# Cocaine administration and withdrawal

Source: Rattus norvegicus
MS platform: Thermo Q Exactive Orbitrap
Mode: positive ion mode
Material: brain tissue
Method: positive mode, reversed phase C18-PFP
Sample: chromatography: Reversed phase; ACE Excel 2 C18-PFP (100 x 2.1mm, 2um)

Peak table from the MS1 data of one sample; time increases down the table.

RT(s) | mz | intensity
247 | 217.1 | 6.4e4
247 | 924.5 | 4.4e4
247 | 254.0 | 3.4e4
247 | 862.0 | 3.3e4
248 | 194.2 | 7.6e4
248 | 870.5 | 6.8e4
248 | 326.1 | 5.1e4
248 | 331.2 | 5.0e4
248 | 170.2 | 3.7e4
248 | 360.3 | 3.2e4
248 | 304.0 | 3.2e4
248 | 862.6 | 3.1e4
248 | 644.1 | 9.5e4
248 | 208.0 | 4.0e4
248 | 423.6 | 3.3e4
248 | 890.4 | 2.5e4
249 | 186.9 | 9.3e4
249 | 436.8 | 6.1e4
249 | 634.9 | 5.3e4
249 | 418.1 | 4.6e4
249 | 429.3 | 3.7e4
249 | 430.3 | 3.4e4
249 | 278.1 | 3.2e4
249 | 626.3 | 3.0e4
249 | 635.6 | 3.0e4
249 | 645.8 | 2.7e4
249 | 913.6 | 2.6e4
249 | 905.4 | 4.0e4
249 | 832.0 | 2.6e4
250 | 173.0 | 8.8e4
250 | 438.2 | 3.6e4
250 | 451.3 | 7.2e4
250 | 657.0 | 6.3e4
250 | 444.1 | 6.0e4
250 | 444.9 | 4.3e4
250 | 432.6 | 4.1e4
250 | 648.4 | 4.0e4
250 | 667.9 | 2.5e4
251 | 449.8 | 1.1e5
251 | 346.2 | 7.5e4
